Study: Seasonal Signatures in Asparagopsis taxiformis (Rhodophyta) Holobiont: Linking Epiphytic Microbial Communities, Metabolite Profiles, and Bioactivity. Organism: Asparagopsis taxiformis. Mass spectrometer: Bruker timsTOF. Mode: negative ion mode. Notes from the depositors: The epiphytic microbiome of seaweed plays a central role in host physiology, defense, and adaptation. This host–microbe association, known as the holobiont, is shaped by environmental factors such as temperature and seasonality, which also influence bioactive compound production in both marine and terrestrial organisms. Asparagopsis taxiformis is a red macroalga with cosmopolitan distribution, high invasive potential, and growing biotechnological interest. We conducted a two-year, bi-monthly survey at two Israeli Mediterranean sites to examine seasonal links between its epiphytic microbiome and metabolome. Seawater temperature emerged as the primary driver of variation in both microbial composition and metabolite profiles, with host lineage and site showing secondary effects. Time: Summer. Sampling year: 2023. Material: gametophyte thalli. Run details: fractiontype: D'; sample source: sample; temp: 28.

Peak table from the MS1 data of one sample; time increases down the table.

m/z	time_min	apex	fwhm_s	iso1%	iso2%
224.9164	0.25	1.5e3	12	-	-
262.9080	0.25	1.3e3	8	-	-
264.9091	0.32	1.1e3	7	-	-
500.8163	0.33	1.5e3	5	-	-
180.8424	0.42	5.6e3	20	-	-
375.6055	0.42	4.9e3	14	-	-
244.9098	0.45	3.4e3	8	-	-
130.9993	0.48	5.0e3	11	-	-
178.9172	0.48	3.0e3	11	-	-
112.9873	0.51	5.8e3	9	-	-
138.9226	0.51	5.7e3	35	-	-
136.9246	0.51	5.6e3	38	-	-
299.8521	0.51	5.6e3	5	-	-
302.8521	0.51	5.2e3	7	-	-
160.9228	0.51	5.1e3	7	-	-
176.9012	0.51	4.9e3	10	-	-
124.9883	0.51	4.7e3	9	-	-
338.8549	0.51	4.7e3	5	-	-
284.8409	0.51	4.6e3	10	-	-
162.9207	0.51	4.4e3	9	-	-
320.7408	0.51	4.4e3	7	-	-
398.7726	0.51	4.1e3	5	-	-
381.7756	0.54	5.2e3	5	-	-
383.7737	0.54	4.7e3	9	-	-
289.8503	0.54	4.7e3	5	-	-
156.8884	0.57	5.7e3	13	-	-
312.8233	0.57	5.6e3	26	-	-
154.8898	0.57	5.1e3	9	-	-
296.7769	0.57	4.6e3	7	-	-
288.7384	0.57	4.5e3	14	-	-
402.8179	0.57	4.4e3	12	-	-
148.9648	0.57	3.7e3	29	-	-
296.6876	0.60	5.2e3	15	-	-
294.6895	0.60	4.9e3	18	-	-
196.8955	0.60	4.5e3	9	-	-
300.7918	0.60	4.4e3	12	-	-
158.9978	0.60	3.4e3	10	-	-
360.9776	0.60	3.1e3	11	-	-
292.6916	0.60	2.0e3	11	-	-
140.9382	0.60	1.8e3	14	-	-
188.9722	0.60	1.8e3	8	-	-
160.9771	0.63	5.0e3	10	-	-
269.8188	0.63	3.7e3	12	-	-
342.6757	0.63	3.7e3	12	-	-
290.9716	0.63	3.0e3	12	-	-
298.6858	0.63	2.6e3	8	-	-
318.9672	0.63	2.5e3	10	-	-
344.6738	0.63	2.3e3	10	-	-
340.6776	0.63	1.9e3	11	-	-
186.9039	0.63	1.6e3	7	-	-
240.9010	0.66	5.2e3	22	-	-
320.8254	0.66	3.0e3	11	-	-
450.6703	0.66	1.4e3	11	-	-
524.6016	0.66	1.4e3	11	-	-
150.9620	0.66	1.2e3	19	-	-
356.8446	0.69	5.1e3	17	-	-
526.6003	0.69	2.7e3	17	-	-
530.5967	0.69	1.4e3	12	-	-
448.6720	0.71	5.4e3	17	-	-
246.8441	0.71	3.8e3	18	-	-
576.5856	0.71	2.5e3	14	-	-
442.6781	0.71	2.1e3	17	-	-
171.8994	0.71	2.1e3	15	-	-
248.8413	0.71	1.6e3	14	-	-
169.9017	0.71	1.4e3	12	-	-
528.5982	0.76	2.4e3	20	-	-
217.8918	0.78	4.6e3	24	-	-
153.9161	0.78	3.4e3	14	-	-
232.8470	0.80	1.6e3	23	-	-
166.9001	0.80	1.5e3	14	-	-
308.8452	0.80	1.5e3	12	-	-
292.8318	0.80	1.4e3	16	-	-
230.8489	0.82	3.1e3	25	-	-
294.8298	0.82	1.9e3	15	-	-
126.9212	0.85	1.7e3	15	-	-
286.8388	0.85	1.2e3	13	-	-
182.8857	0.87	2.9e3	32	-	-
306.8474	0.87	2.0e3	16	-	-
104.9751	0.87	1.1e3	13	-	-
112.9858	0.89	5.9e3	48	-	-
365.7703	0.89	1.3e3	14	-	-
184.8834	0.91	3.6e3	29	-	-
299.8581	0.91	1.4e3	19	-	-
229.8888	0.93	2.0e3	27	-	-
228.8517	0.95	1.9e3	37	-	-
232.9295	1.02	1.5e3	33	-	-
164.9398	1.02	1.3e3	13	-	-
382.8184	1.16	1.8e3	28	-	-
282.8713	1.20	1.5e3	22	-	-
192.8970	1.20	1.2e3	6	-	-
298.9018	1.25	1.6e3	58	-	-
388.8341	1.30	1.2e3	4	-	-
232.8972	1.35	1.2e3	7	-	-
252.8929	1.37	1.2e3	12	-	-
522.5882	1.41	1.4e3	27	-	-
269.8186	1.42	1.3e3	16	-	-
219.9073	1.44	1.7e3	31	-	-
265.8227	1.44	1.2e3	12	-	-
304.7868	1.46	2.0e3	36	-	-
349.7406	1.51	1.7e3	30	-	-
213.8993	1.51	1.3e3	9	-	-
198.9540	1.53	1.6e3	27	-	-
347.7427	1.53	1.5e3	34	-	-
255.2335	1.53	1.4e3	47	-	-
256.8912	1.58	2.9e3	89	-	-
388.8351	1.78	1.8e3	104	-	-
252.8934	1.80	1.5e3	25	-	-
264.9256	1.80	1.4e3	8	-	-
150.9225	1.80	1.1e3	6	-	-
394.7254	1.85	1.3e3	20	-	-
178.9352	1.85	1.2e3	4	-	-
526.6004	1.87	2.5e3	47	-	-
572.5886	1.89	1.4e3	14	-	-
528.5984	1.90	2.3e3	47	-	-
442.6783	1.92	1.6e3	15	-	-
142.9175	1.94	1.5e3	4	-	-
156.9434	1.95	2.3e3	209	-	-
574.5867	1.95	2.0e3	48	-	-
576.5851	1.95	1.6e3	24	-	-
524.6022	1.95	1.5e3	24	-	-
322.8631	1.97	2.5e3	125	-	-
530.5961	1.97	1.2e3	30	-	-
444.6758	2.01	4.4e3	46	-	-
448.6722	2.02	4.0e3	49	-	-
198.9541	2.06	1.4e3	19	-	-
116.9507	2.07	2.0e3	148	-	-
450.6711	2.09	1.5e3	15	-	-
262.8798	2.13	2.7e3	84	-	-
222.9154	2.18	4.7e3	176	-	-
356.8442	2.21	1.9e3	58	-	-
142.9176	2.21	1.2e3	11	-	-
206.8623	2.26	1.9e3	33	-	-
264.9263	2.28	1.5e3	52	-	-
428.8272	2.33	1.2e3	9	-	-
140.9196	2.35	1.3e3	14	-	-
202.8676	2.37	2.3e3	54	-	-
206.9506	2.38	1.4e3	15	-	-
204.8652	2.40	3.8e3	46	-	-
350.7362	2.49	1.9e3	11	-	-
274.8215	2.52	1.5e3	11	-	-
312.8234	2.57	1.5e3	27	-	-
178.8447	2.59	1.7e3	25	-	-
255.2332	2.78	1.4e3	10	-	-
230.8315	2.78	1.1e3	12	-	-
218.0062	2.79	1.2e3	6	-	-
200.8383	2.86	1.3e3	13	-	-
141.0172	2.97	2.7e3	471	-	-
176.9361	2.97	1.3e3	23	-	-
252.7522	3.00	1.4e3	30	-	-
334.8969	3.09	1.3e3	8	-	-
262.8796	3.19	1.2e3	10	-	-
220.8297	3.22	1.2e3	5	-	-
322.8637	3.24	1.2e3	24	-	-
264.9266	3.33	1.5e3	16	-	-
388.8347	3.33	1.2e3	14	-	-
256.8914	3.33	1.2e3	8	-	-
118.9122	3.34	1.3e3	9	-	-
204.9143	3.36	1.3e3	6	-	-
142.9175	3.36	1.3e3	29	-	-
140.9196	3.36	1.2e3	13	-	-
288.8878	3.38	2.3e3	138	-	-
178.8445	3.38	1.3e3	16	-	-
414.6836	3.52	1.1e3	9	-	-
328.8801	3.53	2.8e3	130	-	-
200.8381	3.55	1.1e3	8	-	-
246.8184	3.64	2.4e3	57	-	-
204.9141	3.64	1.3e3	15	-	-
250.8129	3.67	3.8e3	55	-	-
394.8517	3.72	2.1e3	159	-	-
248.8154	3.74	4.7e3	67	-	-
252.7521	3.74	1.5e3	31	-	-
255.2333	3.74	1.2e3	10	-	-
116.9507	3.76	1.3e3	23	-	-
446.6742	3.84	1.7e3	32	-	-
447.6875	3.86	1.7e3	24	-	-
463.7005	3.88	1.9e3	35	-	-
226.8349	3.89	4.7e3	45	-	-
461.7026	3.89	1.3e3	15	-	-
326.7702	3.89	1.3e3	15	-	-
527.6143	3.91	3.7e3	41	-	-
539.6309	3.91	2.9e3	35	-	-
529.6120	3.91	2.1e3	40	-	-
443.6919	3.91	1.9e3	31	-	-
575.6010	3.91	1.6e3	33	-	-
525.6164	3.93	4.1e3	34	-	-
445.6896	3.93	2.8e3	39	-	-
549.6212	3.93	2.7e3	39	-	-
174.9927	3.93	1.4e3	19	-	-
328.7693	3.93	1.3e3	8	-	-
272.8232	3.94	5.4e3	26	-	-
571.6048	3.94	1.8e3	36	-	-
142.9173	3.96	1.1e3	8	-	-
523.6181	3.98	2.4e3	35	-	-
230.8312	4.00	3.7e3	42	-	-
222.8809	4.00	1.8e3	28	-	-
398.7557	4.00	1.2e3	7	-	-
544.6299	4.01	1.7e3	30	-	-
883.3862	4.01	1.3e3	19	-	-
927.3763	4.03	2.5e3	35	-	-
595.6096	4.03	1.7e3	39	-	-
